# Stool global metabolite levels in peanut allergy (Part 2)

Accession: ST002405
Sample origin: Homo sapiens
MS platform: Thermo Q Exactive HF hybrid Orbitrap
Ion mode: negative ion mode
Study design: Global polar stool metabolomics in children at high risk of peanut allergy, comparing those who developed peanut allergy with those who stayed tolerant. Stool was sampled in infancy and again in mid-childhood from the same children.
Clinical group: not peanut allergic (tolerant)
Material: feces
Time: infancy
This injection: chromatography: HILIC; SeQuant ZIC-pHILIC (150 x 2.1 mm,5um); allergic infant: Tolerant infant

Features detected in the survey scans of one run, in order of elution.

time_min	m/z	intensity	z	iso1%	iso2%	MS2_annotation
6.75	327.023	3.5e5	1	8	25
6.88	103.039	3.0e6	1	2	-
6.88	111.019	8.7e5	1	3	3
6.88	243.062	3.2e5	1	9	-
6.88	190.090	3.0e5	-	-	-
6.88	147.066	3.0e5	1	4	-
6.93	194.996	2.8e6	1	3	3
6.93	84.008	5.0e5	-	-	-
6.95	220.065	9.1e5	1	6	4
7.00	197.045	1.7e6	1	5	-
7.02	164.071	2.0e7	1	8	-
7.02	89.038	4.8e5	-	-	-
7.02	89.008	4.6e5	-	-	-
7.02	263.023	3.8e5	1	9	-
7.02	292.140	3.5e5	1	11	-
7.05	174.098	1.0e6	-	-	-
7.12	176.038	7.7e6	1	3	-
7.12	89.038	1.5e6	-	-	-
7.14	160.061	6.4e6	-	-	-
7.17	89.008	1.2e6	-	-	-
7.18	89.039	1.9e6	1	4	-
7.18	135.030	1.3e6	1	4	-
7.20	194.045	1.6e6	1	7	-
7.20	335.088	8.1e5	1	17	-
7.20	135.066	7.4e5	-	-	-
7.23	89.023	1.3e8	1	4	1
7.23	187.041	8.7e5	1	5	-
7.23	158.045	5.7e5	1	7	-
7.25	89.008	1.9e6	1	4	-
7.25	89.038	9.7e5	-	-	-
7.28	89.039	1.2e6	-	-	-
7.30	89.039	1.5e6	-	-	-
7.30	89.009	1.3e6	-	-	-
7.33	151.039	1.7e6	-	-	-
7.33	89.038	1.7e6	-	-	-
7.33	353.088	1.6e6	1	15	2	C16H17O9-
7.33	91.039	7.1e5	1	4	-
7.35	253.119	5.9e5	1	13	-
7.35	323.135	3.9e5	1	18	-
7.37	195.087	1.1e6	1	6	-
7.40	89.008	7.8e5	-	-	-
7.44	147.029	5.8e5	1	4	-
7.44	84.008	3.6e5	-	-	-
7.49	146.081	2.2e6	1	3	-
7.51	237.098	1.1e6	1	6	-
7.51	180.052	1.0e6	1	5	-
7.51	146.965	7.2e5	-	-	-
7.51	240.036	4.2e5	1	7	-
7.51	84.008	3.3e5	-	-	-
7.51	289.072	2.6e5	1	16	-
7.53	276.091	4.4e5	1	10	-
7.53	89.008	2.7e5	-	-	-
7.60	181.036	1.8e7	1	5	-
7.60	103.014	1.1e7	1	1	-
7.60	244.032	5.5e6	1	4	1
7.60	363.081	1.5e6	1	11	2	C12H11N8O6-
7.60	123.988	6.3e5	-	-	-
7.60	204.087	4.8e5	1	7	-
7.65	130.086	3.3e7	1	6	-
7.65	137.104	9.6e5	-	-	-
7.65	196.072	6.0e5	1	7	-
7.65	451.104	3.5e5	1	14	-
7.67	241.108	4.5e5	1	12	-
7.70	269.060	1.7e7	1	9	3
7.70	160.061	1.3e6	1	4	-
7.70	130.114	3.6e5	1	4	-
7.70	291.042	3.3e5	-	-	-
7.72	182.028	4.3e6	1	5	2
7.72	151.006	3.3e6	1	2	2
7.72	332.056	1.3e6	1	10	-
7.72	128.061	4.3e5	1	7	-
7.72	337.053	2.6e5	1	7	-
7.74	119.034	6.7e5	1	5	-
7.74	133.050	3.8e5	-	-	-
7.77	128.034	3.9e7	1	5	-
7.80	155.009	2.4e6	1	2	-
7.80	269.042	6.8e5	1	10	-
7.80	111.019	5.5e5	-	-	-
7.82	103.039	6.7e5	-	-	-
7.82	190.071	2.7e5	-	-	-
7.85	206.046	4.7e6	1	6	-
7.85	139.050	2.6e6	1	3	-
7.85	149.045	2.4e6	1	3	-
7.87	267.074	8.5e5	-	-	-
7.87	137.024	4.7e5	1	5	7
7.92	163.060	2.5e7	1	6	1
7.94	163.023	2.7e5	1	4	8
8.02	187.072	1.0e6	1	5	-	Aceglutamide, C7H12N2O4 [M-H]-
8.02	337.131	2.9e5	1	13	-
8.02	278.124	2.7e5	-	-	-
8.08	165.076	4.5e6	1	3	1
8.08	144.029	3.9e6	1	1	-
8.08	137.104	1.2e6	-	-	-
8.08	116.071	1.1e6	-	-	-
8.08	126.019	7.7e5	1	3	-
8.10	178.071	3.6e6	1	3	-
8.10	250.075	4.6e5	1	11	-
8.13	176.002	6.5e5	1	3	-
8.15	146.045	1.2e7	1	3	-
8.21	203.067	5.7e5	1	6	-
8.24	124.990	1.4e7	1	1	2
8.24	159.077	8.7e6	1	4	-
8.24	119.034	8.2e6	1	2	2
8.24	148.043	6.4e6	1	2	2
8.24	137.035	4.2e6	1	3	-
8.24	256.094	4.6e5	-	-	-
8.26	189.040	1.6e7	1	6	1	C7H9O6-
8.26	154.057	7.0e5	-	-	-
8.26	315.039	3.0e5	-	-	-
8.31	203.082	1.1e7	1	10	-	Tryptophan, C11H12N2O2 [M-H]-
8.36	189.076	2.1e6	1	6	-
8.36	454.129	3.6e5	1	22	-
8.38	217.108	3.1e5	1	11	-
8.43	155.045	2.7e6	1	4	-
8.45	179.056	5.2e6	1	3	-
8.45	136.039	2.7e6	1	3	-
8.45	154.050	3.6e5	1	8	31
8.48	161.008	1.1e6	1	3	-
8.53	157.025	1.9e6	1	3	2
8.53	75.008	4.2e5	-	-	-
8.53	171.066	3.1e5	1	9	-
8.55	121.050	2.9e6	1	2	-
8.60	151.025	2.7e7	1	5	-
8.60	222.098	2.1e6	1	4	-
8.60	303.060	4.6e5	1	10	-
8.63	150.992	2.7e5	1	3	-
8.65	147.029	5.1e5	1	3	-
8.65	173.008	3.1e5	-	-	-
8.67	149.045	6.8e6	1	2	1
8.67	176.092	5.1e5	1	6	-
8.67	285.094	3.6e5	1	9	-
8.69	187.097	2.6e5	1	10	-
8.72	283.076	4.1e6	1	6	2
8.72	129.018	6.6e5	1	3	-
8.72	182.028	3.9e5	-	-	-
8.74	191.019	2.0e6	1	3	1
8.74	243.062	1.0e6	1	6	-	Pseudouridine, C9H12N2O6 [M-H]-
8.74	181.036	3.2e5	1	5	-
8.77	173.056	2.6e5	1	17	-
8.79	193.071	4.5e5	-	-	-
8.79	166.054	3.2e5	1	4	-
8.81	179.035	4.5e5	1	6	-
8.85	175.072	6.2e5	1	3	-
8.90	209.066	1.2e6	1	4	1
8.90	144.975	4.1e5	-	-	-
8.92	102.055	7.4e5	1	2	-
8.94	100.985	9.2e5	-	-	-
8.94	187.036	3.7e5	1	4	-
8.96	101.023	6.8e5	-	-	-
8.98	163.061	7.3e5	1	4	-
9.01	217.108	3.1e6	1	6	-	C10H17O5-
9.01	233.078	1.2e6	1	5	1
9.03	175.061	1.2e6	1	3	-
9.03	296.073	5.4e5	-	-	-
9.09	159.066	3.8e5	1	6	-
9.16	116.071	2.3e7	1	4	-
9.16	179.055	6.9e6	1	3	1
9.16	119.034	1.3e6	1	2	13
9.16	122.085	5.7e5	-	-	-
9.16	215.092	4.7e5	1	8	-
9.16	365.072	4.5e5	-	-	-
9.18	165.019	7.5e5	1	6	-
9.18	93.033	4.6e5	-	-	-
9.18	116.048	2.8e5	-	-	-
9.20	105.018	5.4e6	1	1	-
9.20	116.093	2.8e5	-	-	-
9.23	149.045	6.3e6	1	3	1
9.23	162.059	3.7e5	-	-	-
9.23	165.076	2.9e5	-	-	-
9.26	171.029	1.0e7	1	5	1	3-dehydroshikimate, C7H8O5 [M-H]-
9.26	155.001	2.2e6	1	2	2
9.35	177.040	7.0e6	1	4	1
9.35	165.040	6.7e6	1	3	-
9.35	277.086	2.5e5	1	12	-
9.37	114.077	3.0e5	-	-	-
9.42	114.055	2.8e7	1	5	-
9.42	295.079	3.0e6	1	5	5
9.45	209.066	1.4e6	1	5	-
9.47	132.029	2.3e6	1	2	-
9.47	251.077	1.4e6	-	-	-
9.50	187.108	4.6e5	-	-	-
9.52	205.035	1.2e6	1	5	7	C7H9O7-
9.52	135.057	3.7e5	-	-	-
9.52	114.077	3.4e5	-	-	-
9.54	151.060	5.4e6	1	3	-
9.54	202.048	4.3e5	-	-	-
9.54	356.120	4.2e5	1	10	-
9.54	294.088	2.8e5	-	-	-
9.57	295.084	1.1e6	1	6	-
9.60	180.066	1.3e7	1	6	-
9.60	190.093	8.5e5	-	-	-
9.62	135.029	4.8e7	1	4	1
9.62	303.058	1.7e6	1	7	-
9.62	271.067	6.0e5	1	7	-
9.62	279.053	3.9e5	-	-	-
9.65	175.061	2.4e6	1	6	-
9.65	248.060	4.8e5	-	-	-
9.67	135.001	5.1e5	-	-	-
9.72	167.060	8.2e5	1	9	-
9.72	259.972	6.8e5	-	-	-
